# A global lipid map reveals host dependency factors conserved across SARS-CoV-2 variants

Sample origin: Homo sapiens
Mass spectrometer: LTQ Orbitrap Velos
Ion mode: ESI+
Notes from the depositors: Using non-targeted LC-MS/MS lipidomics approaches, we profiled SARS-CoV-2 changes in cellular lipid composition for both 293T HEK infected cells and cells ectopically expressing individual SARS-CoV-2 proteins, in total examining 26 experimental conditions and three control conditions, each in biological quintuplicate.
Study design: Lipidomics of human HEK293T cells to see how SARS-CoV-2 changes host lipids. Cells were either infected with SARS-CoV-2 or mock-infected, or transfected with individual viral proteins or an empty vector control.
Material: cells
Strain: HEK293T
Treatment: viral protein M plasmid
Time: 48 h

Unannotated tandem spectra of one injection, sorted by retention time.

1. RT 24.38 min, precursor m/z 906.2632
```
146.1096 ... 6;
149.0461 ... 31;
167.0564 ... 23;
177.0052 ... 6;
221.0856 ... 35;
225.0441 ... 56;
239.0964 ... 44;
239.8834 ... 6;
281.0527 ... 28;
285.0116 ... 36;
299.0634 ... 64;
341.0185 ... 26;
344.9826 ... 6;
355.0720 ... 94;
359.0302 ... 100;
392.1439 ... 6;
400.9906 ... 15;
415.0409 ... 19;
418.9992 ... 14;
429.0920 ... 34;
433.1518 ... 6;
483.8054 ... 6;
572.4213 ... 7;
623.3996 ... 6;
735.9741 ... 7;
774.7371 ... 9;
778.8399 ... 5;
819.1779 ... 9
```

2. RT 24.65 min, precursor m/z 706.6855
```
169.0309 ... 9;
184.1297 ... 76;
185.9418 ... 8;
273.2590 ... 4;
279.2795 ... 8;
341.2687 ... 7;
356.3648 ... 26;
414.4757 ... 7;
419.3674 ... 11;
436.3419 ... 6;
456.4144 ... 7;
482.5076 ... 17;
523.7478 ... 5;
565.6207 ... 16;
566.4366 ... 5;
576.7236 ... 7;
579.6096 ... 23;
580.4694 ... 100;
624.9135 ... 5;
630.0375 ... 18;
630.7009 ... 80;
646.6783 ... 26;
648.5049 ... 87;
652.7002 ... 9;
663.6076 ... 6;
670.8692 ... 9;
675.7484 ... 71;
688.7670 ... 84
```

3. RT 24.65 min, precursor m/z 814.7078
```
184.0743 ... 100;
185.0767 ... 6;
252.2708 ... 3;
264.2697 ... 25;
265.2737 ... 22;
266.2769 ... 5;
283.2839 ... 3;
307.0270 ... 4;
323.8973 ... 4;
570.9850 ... 4;
618.6567 ... 3;
739.2524 ... 4
```

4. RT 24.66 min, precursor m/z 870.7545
```
184.0149 ... 14;
632.6646 ... 19;
650.6349 ... 9;
794.6873 ... 100;
811.7557 ... 9;
812.6445 ... 32
```

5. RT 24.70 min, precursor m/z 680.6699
```
142.0075 ... 4;
280.0648 ... 6;
292.3305 ... 4;
298.1276 ... 7;
330.3840 ... 9;
331.4037 ... 4;
368.2987 ... 8;
376.3893 ... 4;
379.2999 ... 7;
404.1168 ... 6;
415.1487 ... 7;
420.2693 ... 4;
422.5113 ... 5;
436.4661 ... 5;
452.4198 ... 5;
593.7868 ... 9;
595.7118 ... 8;
596.7921 ... 5;
603.6909 ... 12;
604.6386 ... 69;
605.2857 ... 5;
620.5984 ... 36;
622.5662 ... 68;
624.5411 ... 7;
644.6703 ... 16;
662.6465 ... 95;
663.5555 ... 100;
664.2135 ... 8
```

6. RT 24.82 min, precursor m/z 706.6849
```
91.0580 ... 4;
128.1536 ... 3;
142.8537 ... 3;
184.0747 ... 100;
205.1540 ... 4;
236.9424 ... 4;
251.7517 ... 4;
311.1587 ... 4;
366.6859 ... 4;
369.3352 ... 4;
489.5898 ... 4;
675.6281 ... 8
```

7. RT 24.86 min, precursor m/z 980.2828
```
149.0457 ... 70;
167.0561 ... 26;
221.0856 ... 66;
223.8807 ... 5;
225.0443 ... 65;
225.0786 ... 5;
227.8389 ... 5;
230.9857 ... 5;
239.0963 ... 71;
281.0527 ... 43;
285.0106 ... 36;
295.1038 ... 9;
299.0632 ... 100;
323.9687 ... 4;
341.0191 ... 35;
344.9773 ... 21;
355.0714 ... 79;
359.0304 ... 96;
400.9892 ... 10;
415.0379 ... 45;
418.9969 ... 15;
429.0928 ... 25;
538.8939 ... 5;
614.9171 ... 5;
739.6246 ... 5;
757.2582 ... 7;
797.2765 ... 7;
850.2896 ... 5
```

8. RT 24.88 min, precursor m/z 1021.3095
```
418.3734 ... 8;
433.4141 ... 5;
451.2602 ... 5;
459.1970 ... 14;
627.5715 ... 6;
710.8556 ... 4;
737.6907 ... 5;
740.1761 ... 9;
742.5291 ... 8;
748.6022 ... 5;
779.6458 ... 9;
824.6912 ... 11;
838.7366 ... 5;
839.7473 ... 38;
840.7823 ... 4;
878.7394 ... 5;
881.5844 ... 5;
892.1056 ... 6;
905.7943 ... 4;
921.5505 ... 11;
939.9586 ... 12;
940.7626 ... 26;
961.8406 ... 14;
962.7545 ... 22;
963.7864 ... 100;
990.2266 ... 7;
1003.7009 ... 13;
1004.9034 ... 14
```

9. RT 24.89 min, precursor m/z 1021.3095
```
307.2408 ... 21;
419.2525 ... 12;
457.2971 ... 13;
511.3939 ... 16;
709.5546 ... 24;
711.6830 ... 15;
712.8525 ... 20;
725.9886 ... 13;
837.5840 ... 24;
852.7838 ... 24;
853.7656 ... 25;
856.6451 ... 25;
857.9354 ... 24;
877.1335 ... 22;
878.4296 ... 19;
880.4059 ... 16;
888.3888 ... 17;
936.7577 ... 31;
938.5201 ... 18;
953.6577 ... 28;
960.8450 ... 75;
961.8437 ... 100;
962.8127 ... 44;
966.6512 ... 18;
988.8528 ... 99;
1003.1323 ... 18;
1004.0585 ... 41;
1015.2531 ... 13
```

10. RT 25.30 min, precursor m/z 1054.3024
```
138.8556 ... 4;
138.8650 ... 4;
149.0457 ... 52;
167.0563 ... 24;
177.8688 ... 4;
184.0743 ... 100;
185.0775 ... 7;
221.0856 ... 56;
225.0440 ... 55;
239.0966 ... 45;
281.0522 ... 34;
285.0116 ... 44;
299.0633 ... 98;
326.9652 ... 6;
341.0196 ... 20;
344.9761 ... 17;
355.0720 ... 96;
359.0305 ... 70;
380.9517 ... 4;
400.9866 ... 9;
415.0380 ... 27;
418.9946 ... 9;
429.0897 ... 12;
475.0074 ... 4;
769.6467 ... 4;
860.3615 ... 5;
985.0646 ... 3;
1030.7106 ... 4
```

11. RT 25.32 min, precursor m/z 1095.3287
```
428.4442 ... 16;
486.5585 ... 22;
491.3417 ... 25;
518.4486 ... 23;
687.5233 ... 25;
708.4874 ... 27;
729.5668 ... 68;
730.5261 ... 78;
757.7349 ... 29;
785.5798 ... 31;
788.7183 ... 25;
816.8128 ... 28;
954.0273 ... 17;
982.0552 ... 20;
1005.7393 ... 17;
1010.9150 ... 28;
1012.9990 ... 50;
1024.6061 ... 17;
1033.7273 ... 26;
1034.9176 ... 39;
1035.8076 ... 35;
1036.8258 ... 80;
1037.7554 ... 100;
1052.1251 ... 37;
1075.7114 ... 25;
1076.8368 ... 54;
1077.8306 ... 96;
1078.7930 ... 17
```

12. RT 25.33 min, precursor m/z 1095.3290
```
387.3948 ... 24;
439.3649 ... 15;
443.1357 ... 16;
490.4637 ... 16;
492.3940 ... 21;
536.5354 ... 51;
571.2949 ... 14;
607.4492 ... 44;
625.5158 ... 30;
668.6557 ... 35;
731.5049 ... 16;
810.7767 ... 40;
842.7636 ... 16;
868.6654 ... 14;
895.5629 ... 35;
923.9470 ... 18;
928.5637 ... 25;
933.5859 ... 14;
939.0007 ... 19;
957.6118 ... 16;
962.7059 ... 14;
1011.7307 ... 24;
1022.9467 ... 32;
1029.6309 ... 40;
1037.6758 ... 100;
1038.9633 ... 28;
1061.9557 ... 60;
1079.6993 ... 65
```

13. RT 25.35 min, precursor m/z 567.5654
```
113.1179 ... 45;
137.1392 ... 16;
141.0317 ... 28;
142.1663 ... 33;
151.1768 ... 16;
156.1563 ... 44;
163.1290 ... 15;
169.1853 ... 43;
170.1533 ... 37;
183.2025 ... 54;
240.2694 ... 40;
253.2943 ... 54;
254.2867 ... 68;
257.2517 ... 12;
258.3063 ... 24;
297.3479 ... 53;
308.9288 ... 18;
310.3863 ... 100;
314.3416 ... 11;
359.3288 ... 12;
429.3984 ... 29;
469.5542 ... 10;
485.4846 ... 10;
503.6042 ... 9;
507.3951 ... 12;
511.4262 ... 10;
549.5336 ... 42;
550.5286 ... 22
```

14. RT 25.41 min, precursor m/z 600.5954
```
130.9968 ... 11;
135.1240 ... 11;
137.1050 ... 11;
149.1908 ... 12;
151.1223 ... 10;
161.0767 ... 20;
171.1754 ... 13;
203.1528 ... 11;
263.3091 ... 53;
264.1789 ... 11;
265.2391 ... 70;
311.0723 ... 17;
312.3549 ... 16;
313.3243 ... 11;
319.2719 ... 36;
321.3378 ... 20;
339.4188 ... 14;
483.5442 ... 10;
504.5289 ... 12;
523.8224 ... 10;
527.5255 ... 15;
540.4683 ... 14;
541.4012 ... 13;
564.6743 ... 17;
565.6780 ... 54;
582.8121 ... 22;
583.5520 ... 70;
600.5920 ... 100
```

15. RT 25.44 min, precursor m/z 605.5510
```
135.0139 ... 2;
136.0849 ... 1;
137.1330 ... 1;
149.0953 ... 1;
151.1019 ... 1;
153.0508 ... 1;
163.2019 ... 1;
164.1739 ... 1;
165.1907 ... 1;
191.1705 ... 1;
247.2050 ... 3;
248.3053 ... 3;
264.2709 ... 1;
265.2148 ... 12;
266.2038 ... 11;
267.2722 ... 2;
268.2865 ... 7;
294.2084 ... 1;
304.3351 ... 1;
321.3091 ... 3;
322.2431 ... 3;
323.1778 ... 1;
338.2906 ... 11;
530.4268 ... 3;
548.5841 ... 1;
586.5944 ... 1;
587.6128 ... 2;
605.5555 ... 100
```

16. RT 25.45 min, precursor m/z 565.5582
```
113.1214 ... 13;
123.0640 ... 11;
125.1192 ... 5;
126.9888 ... 14;
137.1557 ... 6;
141.1595 ... 19;
151.1478 ... 7;
155.0928 ... 18;
169.1752 ... 26;
183.1497 ... 23;
197.1894 ... 14;
207.2457 ... 4;
211.2553 ... 9;
239.1937 ... 14;
253.2607 ... 26;
281.3526 ... 41;
282.3415 ... 19;
291.2727 ... 39;
297.2930 ... 41;
299.2888 ... 17;
308.3201 ... 7;
309.2722 ... 100;
327.3578 ... 14;
546.4943 ... 4;
547.5035 ... 13;
548.4575 ... 5
```

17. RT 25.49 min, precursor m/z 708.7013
```
184.1289 ... 13;
294.1647 ... 6;
324.2880 ... 4;
326.3889 ... 7;
359.1011 ... 6;
397.4347 ... 9;
400.3006 ... 7;
441.4672 ... 4;
465.5281 ... 11;
477.5227 ... 4;
541.5333 ... 4;
555.7781 ... 3;
568.6982 ... 6;
603.3710 ... 5;
632.7255 ... 56;
634.9276 ... 8;
649.0626 ... 5;
650.7211 ... 100;
666.6296 ... 8;
672.6177 ... 7;
690.4560 ... 18;
691.7015 ... 19
```

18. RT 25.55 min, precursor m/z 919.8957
```
268.3016 ... 10;
338.3076 ... 17;
369.3498 ... 100;
605.6021 ... 75;
919.8973 ... 7
```

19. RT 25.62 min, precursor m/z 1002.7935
```
399.4489 ... 14;
400.4813 ... 15;
476.4116 ... 14;
504.3735 ... 26;
605.7631 ... 16;
606.6729 ... 9;
655.5615 ... 6;
656.7211 ... 11;
657.6345 ... 12;
658.7783 ... 12;
720.7020 ... 21;
734.5952 ... 6;
738.6793 ... 59;
748.6867 ... 7;
766.5054 ... 28;
819.8165 ... 17;
869.7954 ... 6;
912.7564 ... 6;
920.7861 ... 18;
934.7881 ... 19;
942.4170 ... 8;
943.0375 ... 17;
943.7695 ... 8;
953.7083 ... 7;
971.7145 ... 6;
983.7950 ... 85;
984.7665 ... 100;
985.7332 ... 32
```

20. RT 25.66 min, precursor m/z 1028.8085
```
464.8564 ... 5;
466.2953 ... 4;
476.3549 ... 4;
480.3668 ... 6;
504.3101 ... 32;
522.2362 ... 9;
605.6207 ... 6;
644.6838 ... 4;
673.5063 ... 4;
681.8469 ... 8;
683.5463 ... 10;
690.4746 ... 6;
708.2266 ... 4;
746.4817 ... 28;
764.5057 ... 100;
792.6046 ... 11;
845.0289 ... 7;
845.7385 ... 26;
923.9349 ... 4;
946.4811 ... 16;
966.1099 ... 4;
968.5325 ... 75;
969.6217 ... 52;
970.5484 ... 5;
998.5071 ... 14;
1010.3029 ... 13;
1011.1157 ... 22;
1011.7868 ... 4
```

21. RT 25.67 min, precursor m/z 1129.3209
```
149.0456 ... 67;
167.0562 ... 26;
221.0853 ... 59;
222.0874 ... 13;
225.0441 ... 81;
226.0451 ... 18;
239.0963 ... 62;
240.0956 ... 14;
281.0522 ... 35;
282.0511 ... 14;
285.0109 ... 43;
286.0132 ... 12;
299.0635 ... 90;
300.0632 ... 39;
341.0191 ... 27;
342.0205 ... 14;
344.9766 ... 19;
355.0713 ... 89;
356.0719 ... 39;
359.0301 ... 100;
360.0299 ... 33;
400.9879 ... 14;
415.0390 ... 21;
416.0400 ... 14;
419.0006 ... 14;
419.9974 ... 10;
429.0920 ... 20;
430.0936 ... 10
```

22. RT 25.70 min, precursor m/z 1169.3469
```
508.4667 ... 12;
514.4870 ... 17;
561.4230 ... 18;
734.6084 ... 15;
771.6245 ... 11;
833.7432 ... 16;
837.0300 ... 12;
862.0945 ... 14;
863.6088 ... 14;
886.8511 ... 15;
891.6103 ... 16;
897.1940 ... 12;
909.5573 ... 25;
930.4761 ... 14;
937.8829 ... 22;
1024.7435 ... 28;
1025.9943 ... 100;
1050.9208 ... 17;
1052.1261 ... 17;
1053.5288 ... 14;
1088.7571 ... 18;
1102.8588 ... 19;
1109.9479 ... 21;
1111.0245 ... 17;
1146.2529 ... 13;
1149.7448 ... 16;
1152.1848 ... 22;
1153.0009 ... 30
```

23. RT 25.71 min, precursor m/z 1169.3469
```
541.3875 ... 11;
565.2770 ... 11;
573.8500 ... 14;
603.5046 ... 11;
754.4346 ... 11;
781.4942 ... 14;
785.7622 ... 21;
826.4637 ... 15;
889.7081 ... 14;
891.3286 ... 15;
913.7847 ... 42;
915.5460 ... 14;
942.5421 ... 20;
1024.8943 ... 18;
1050.8773 ... 57;
1051.7933 ... 100;
1052.7048 ... 18;
1053.7476 ... 11;
1082.3219 ... 15;
1086.9131 ... 11;
1087.7422 ... 26;
1097.5231 ... 11;
1100.7694 ... 29;
1108.8157 ... 33;
1111.6550 ... 12;
1125.5835 ... 15;
1151.0304 ... 92;
1152.0121 ... 27
```

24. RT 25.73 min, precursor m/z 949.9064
```
399.6627 ... 100;
605.6796 ... 74;
606.3334 ... 40
```

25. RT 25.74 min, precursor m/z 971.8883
```
940.3241 ... 100;
941.1560 ... 12
```

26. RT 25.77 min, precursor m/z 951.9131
```
132.0663 ... 4;
268.3014 ... 8;
269.3051 ... 6;
338.3076 ... 14;
339.3109 ... 15;
340.3142 ... 4;
399.3607 ... 77;
400.3640 ... 100;
401.3669 ... 35;
605.6021 ... 21;
606.6053 ... 69;
607.6086 ... 71;
951.9134 ... 9
```

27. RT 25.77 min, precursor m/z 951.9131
```
399.3932 ... 30;
400.3618 ... 38;
401.3639 ... 13;
605.6606 ... 17;
606.7877 ... 98;
607.8522 ... 100
```

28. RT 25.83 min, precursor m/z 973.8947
```
108.0980 ... 4;
108.1055 ... 1;
841.8372 ... 1;
896.8776 ... 1;
940.8652 ... 15;
941.8685 ... 4;
954.8815 ... 1;
973.8953 ... 100
```

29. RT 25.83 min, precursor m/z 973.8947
```
940.1038 ... 3;
940.9957 ... 100;
941.9721 ... 25;
942.9599 ... 4;
955.0470 ... 5
```

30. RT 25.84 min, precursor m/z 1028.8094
```
468.4296 ... 12;
746.6501 ... 10;
748.8735 ... 9;
757.8022 ... 8;
764.6160 ... 45;
771.6425 ... 8;
772.6349 ... 11;
774.4623 ... 10;
788.5245 ... 12;
821.5071 ... 10;
854.6382 ... 11;
882.2197 ... 9;
884.6205 ... 10;
910.8232 ... 9;
914.9500 ... 12;
946.6561 ... 29;
968.3149 ... 13;
968.9940 ... 10;
969.7007 ... 13;
970.8478 ... 9;
982.7937 ... 33;
985.7067 ... 8;
995.8655 ... 28;
996.8611 ... 100;
997.8149 ... 16;
998.7670 ... 71;
1011.0126 ... 26;
1011.9995 ... 21
```

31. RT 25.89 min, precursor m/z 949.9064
```
146.9828 ... 5;
268.3018 ... 7;
338.3077 ... 16;
399.3608 ... 100;
605.6022 ... 73;
766.6819 ... 3;
949.9088 ... 3
```

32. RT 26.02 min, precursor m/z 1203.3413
```
149.0457 ... 64;
167.0567 ... 35;
221.0858 ... 58;
222.0888 ... 14;
225.0444 ... 78;
226.0454 ... 14;
239.0965 ... 56;
240.0971 ... 16;
281.0524 ... 41;
282.0545 ... 9;
285.0094 ... 35;
286.0118 ... 12;
299.0635 ... 100;
300.0635 ... 32;
341.0206 ... 30;
342.0201 ... 6;
344.9763 ... 21;
345.9774 ... 8;
355.0716 ... 77;
356.0739 ... 25;
359.0306 ... 86;
360.0299 ... 34;
400.9869 ... 9;
415.0382 ... 20;
416.0420 ... 13;
419.0024 ... 9;
429.0906 ... 20;
430.0925 ... 9
```

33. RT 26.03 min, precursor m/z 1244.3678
```
499.4906 ... 20;
642.5862 ... 20;
832.8590 ... 19;
864.8703 ... 22;
885.6501 ... 28;
897.2067 ... 41;
964.7150 ... 23;
1015.2623 ... 27;
1056.5323 ... 28;
1067.8567 ... 22;
1080.9336 ... 24;
1112.7946 ... 19;
1149.1238 ... 23;
1161.4216 ... 23;
1163.0383 ... 23;
1163.9781 ... 43;
1177.6603 ... 32;
1185.9399 ... 35;
1187.8969 ... 37;
1190.0958 ... 46;
1199.9447 ... 35;
1200.8915 ... 19;
1203.1517 ... 30;
1210.9530 ... 24;
1227.4052 ... 100;
1228.1342 ... 57;
1229.3179 ... 31;
1244.3835 ... 91
```

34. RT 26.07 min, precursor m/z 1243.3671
```
465.4924 ... 15;
520.5191 ... 14;
583.3851 ... 17;
623.2980 ... 15;
739.8266 ... 16;
778.8356 ... 21;
860.4850 ... 15;
895.6840 ... 19;
896.7806 ... 14;
922.6654 ... 34;
923.6364 ... 15;
924.6329 ... 29;
960.5825 ... 30;
989.9867 ... 27;
1016.8127 ... 23;
1086.3645 ... 16;
1093.1140 ... 14;
1103.5312 ... 14;
1112.5580 ... 15;
1129.8185 ... 25;
1162.5248 ... 22;
1184.2469 ... 20;
1184.9333 ... 32;
1186.6042 ... 15;
1225.2026 ... 18;
1226.4261 ... 100;
1227.2617 ... 37;
1227.9572 ... 17
```

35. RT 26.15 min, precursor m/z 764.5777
```
465.4207 ... 31;
491.4589 ... 4;
493.4455 ... 100;
494.0602 ... 3;
495.5635 ... 13;
497.7109 ... 7;
519.4648 ... 30;
521.5093 ... 32;
547.5045 ... 52;
575.5306 ... 31;
663.6723 ... 3;
745.6665 ... 14;
746.6125 ... 49;
747.6819 ... 28
```

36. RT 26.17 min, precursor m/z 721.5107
```
184.0742 ... 100;
185.0784 ... 10;
188.9947 ... 5;
251.8165 ... 5;
260.1571 ... 5;
397.2809 ... 9;
424.8340 ... 5;
456.0823 ... 5;
463.9062 ... 6;
654.9516 ... 5;
710.1218 ... 6
```

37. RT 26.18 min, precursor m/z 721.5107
```
184.0380 ... 100;
185.0867 ... 23;
338.2619 ... 12;
366.1299 ... 9;
397.3600 ... 44;
412.3832 ... 10;
437.3207 ... 39;
443.1076 ... 10;
465.3748 ... 9;
491.5544 ... 14;
539.4789 ... 8;
554.5569 ... 11;
577.0732 ... 9;
595.4838 ... 36;
597.5545 ... 8;
605.1774 ... 13;
623.7467 ... 32;
633.6621 ... 12;
636.4714 ... 18;
639.6149 ... 11;
653.9917 ... 9;
661.5666 ... 44;
663.5212 ... 50;
689.6942 ... 19;
702.6400 ... 32;
703.6255 ... 62;
704.7162 ... 12;
713.1003 ... 8
```

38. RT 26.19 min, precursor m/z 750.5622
```
184.1188 ... 28;
364.3188 ... 53;
383.1180 ... 18;
385.7082 ... 18;
387.3300 ... 69;
390.3767 ... 26;
392.3131 ... 27;
397.3227 ... 15;
425.3831 ... 17;
444.3566 ... 15;
461.3044 ... 13;
479.3099 ... 28;
493.5531 ... 18;
507.5681 ... 14;
588.5806 ... 13;
607.5645 ... 13;
609.6963 ... 18;
626.5599 ... 100;
632.6412 ... 14;
652.6840 ... 28;
663.5375 ... 72;
668.9119 ... 17;
689.6126 ... 13;
692.2989 ... 33;
694.4654 ... 22;
707.5652 ... 85;
732.7379 ... 70;
733.9716 ... 22
```

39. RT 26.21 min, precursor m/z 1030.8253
```
504.3690 ... 18;
522.5345 ... 5;
700.6513 ... 3;
708.8917 ... 2;
748.7205 ... 8;
766.5033 ... 23;
776.7264 ... 3;
777.6917 ... 3;
847.0485 ... 4;
847.8480 ... 4;
914.8481 ... 7;
928.0283 ... 3;
935.9585 ... 4;
940.9131 ... 4;
945.8490 ... 5;
948.7321 ... 61;
962.8924 ... 11;
970.4068 ... 4;
971.4019 ... 13;
972.3548 ... 4;
983.9520 ... 3;
989.6740 ... 3;
999.1552 ... 3;
1000.9460 ... 3;
1012.1520 ... 9;
1012.9922 ... 7;
1013.8338 ... 6;
1030.8175 ... 100
```

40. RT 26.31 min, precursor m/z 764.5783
```
465.4038 ... 25;
467.3896 ... 32;
491.3963 ... 62;
493.4933 ... 100;
495.3511 ... 6;
497.5041 ... 10;
507.4942 ... 8;
519.4438 ... 41;
521.5258 ... 58;
523.5195 ... 21;
547.5800 ... 16;
549.4513 ... 50;
575.5414 ... 20;
577.5740 ... 29;
603.5947 ... 7;
623.6149 ... 13;
631.6890 ... 4;
640.4045 ... 4;
663.3909 ... 5;
680.1357 ... 5;
704.5267 ... 4;
706.6765 ... 5;
721.8755 ... 3;
745.6290 ... 29;
746.5797 ... 99;
747.5341 ... 31;
748.5417 ... 4;
764.5802 ... 40
```

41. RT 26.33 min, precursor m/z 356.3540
```
83.0231 ... 2;
106.1311 ... 15;
239.2825 ... 2;
265.0564 ... 2;
267.1177 ... 4;
268.0493 ... 37;
268.8006 ... 8;
296.2245 ... 23;
298.0362 ... 12;
299.2687 ... 3;
314.3839 ... 37;
320.3907 ... 4;
324.7579 ... 11;
356.3492 ... 100
```

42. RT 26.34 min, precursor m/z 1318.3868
```
360.3396 ... 17;
686.5204 ... 54;
706.5344 ... 66;
896.6268 ... 48;
917.6306 ... 50;
1014.8692 ... 20;
1027.7557 ... 100;
1038.9054 ... 86;
1157.9700 ... 32;
1258.1434 ... 69;
1266.9330 ... 20;
1279.7178 ... 16;
1299.9872 ... 14
```

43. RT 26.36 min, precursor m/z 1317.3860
```
463.1564 ... 7;
539.4246 ... 11;
686.2996 ... 50;
692.7505 ... 4;
852.5870 ... 8;
912.6183 ... 8;
917.6360 ... 21;
1035.8113 ... 5;
1059.5948 ... 9;
1077.6038 ... 4;
1255.5350 ... 5;
1257.1317 ... 26;
1258.9675 ... 11;
1262.1414 ... 3;
1269.4718 ... 34;
1270.5148 ... 7;
1272.3888 ... 10;
1273.3533 ... 6;
1275.2224 ... 6;
1278.0304 ... 7;
1279.9629 ... 18;
1285.0334 ... 13;
1298.1243 ... 5;
1299.2419 ... 100;
1300.2589 ... 12
```

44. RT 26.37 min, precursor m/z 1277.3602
```
267.0904 ... 12;
281.0847 ... 59;
282.1282 ... 28;
325.0876 ... 21;
326.0046 ... 22;
341.0506 ... 57;
341.9615 ... 20;
343.1274 ... 28;
355.1581 ... 78;
356.1438 ... 61;
357.1278 ... 53;
358.1348 ... 15;
415.2426 ... 25;
429.0475 ... 100;
430.0539 ... 54;
431.1495 ... 84;
503.1823 ... 26;
504.1417 ... 23;
504.9915 ... 43;
612.9365 ... 15;
654.3969 ... 14;
1021.0982 ... 13;
1027.7784 ... 21;
1035.8375 ... 14;
1067.8281 ... 12;
1141.2833 ... 13;
1261.1415 ... 49;
1262.1935 ... 17
```

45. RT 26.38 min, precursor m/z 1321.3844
```
682.3118 ... 28;
684.5049 ... 20;
987.8594 ... 54;
1085.1050 ... 10;
1151.7943 ... 3;
1262.0381 ... 100;
1263.8440 ... 21;
1265.6313 ... 22;
1279.6692 ... 5;
1303.0936 ... 66;
1304.2539 ... 29
```

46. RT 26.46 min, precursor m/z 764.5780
```
465.5549 ... 5;
491.4105 ... 8;
493.4786 ... 39;
495.5021 ... 8;
496.4161 ... 5;
497.5733 ... 5;
507.5500 ... 4;
519.5723 ... 15;
521.5040 ... 32;
523.6373 ... 5;
547.5045 ... 7;
549.4971 ... 11;
575.7062 ... 4;
623.5442 ... 9;
663.6290 ... 6;
671.9234 ... 5;
679.4478 ... 8;
682.4725 ... 9;
696.6100 ... 5;
705.8042 ... 4;
706.4827 ... 7;
719.8049 ... 4;
720.7581 ... 5;
728.2059 ... 5;
729.7298 ... 9;
745.6540 ... 46;
746.5959 ... 100;
747.7042 ... 15
```

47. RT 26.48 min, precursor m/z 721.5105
```
104.0026 ... 5;
136.8991 ... 6;
170.1458 ... 6;
184.0746 ... 100;
185.0777 ... 15;
203.9520 ... 6;
354.0383 ... 6;
361.4362 ... 7;
465.9606 ... 7;
512.5432 ... 7;
573.4066 ... 6;
659.3917 ... 6
```

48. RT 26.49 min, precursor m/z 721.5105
```
184.0048 ... 100;
191.1319 ... 8;
342.2982 ... 9;
364.3596 ... 9;
373.3942 ... 9;
397.1977 ... 26;
436.6992 ... 8;
437.3519 ... 34;
465.3454 ... 8;
497.4667 ... 11;
535.6241 ... 8;
555.5583 ... 8;
580.7651 ... 17;
595.3903 ... 16;
597.4117 ... 7;
623.4335 ... 15;
629.1341 ... 10;
636.6140 ... 12;
639.4835 ... 23;
659.7619 ... 8;
661.5375 ... 10;
663.6289 ... 44;
685.5305 ... 15;
686.5443 ... 13;
689.7252 ... 11;
702.9065 ... 39;
703.8914 ... 57;
704.8136 ... 9
```

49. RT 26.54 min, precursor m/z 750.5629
```
184.1499 ... 17;
364.3802 ... 67;
387.2369 ... 29;
390.4180 ... 27;
392.4403 ... 13;
479.3699 ... 12;
493.7411 ... 17;
521.6561 ... 11;
522.7622 ... 18;
540.5850 ... 11;
609.6285 ... 15;
626.5575 ... 57;
627.5431 ... 19;
663.3135 ... 64;
664.9714 ... 19;
666.7494 ... 10;
678.6181 ... 14;
682.3878 ... 9;
690.7031 ... 22;
691.6002 ... 12;
692.5842 ... 51;
705.6478 ... 13;
707.5984 ... 72;
713.2321 ... 11;
714.7768 ... 18;
732.2150 ... 66;
732.9413 ... 100;
733.8122 ... 21
```

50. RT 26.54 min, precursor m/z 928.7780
```
420.5116 ... 4;
478.4543 ... 5;
496.4372 ... 15;
524.4332 ... 4;
621.4755 ... 4;
628.5848 ... 4;
643.7723 ... 13;
644.7150 ... 10;
645.5707 ... 9;
672.7573 ... 18;
690.5854 ... 20;
745.8943 ... 4;
788.3096 ... 5;
796.6839 ... 9;
846.6863 ... 9;
868.7970 ... 14;
869.8341 ... 5;
870.6111 ... 4;
893.8304 ... 5;
909.9324 ... 10;
910.7717 ... 100;
911.8087 ... 17
```

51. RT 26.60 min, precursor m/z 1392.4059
```
784.5785 ... 32;
834.7249 ... 70;
855.5476 ... 8;
915.7312 ... 18;
1177.2151 ... 27;
1264.0948 ... 50;
1327.8954 ... 11;
1333.1805 ... 55;
1350.7632 ... 35;
1359.0535 ... 32;
1375.6569 ... 100
```
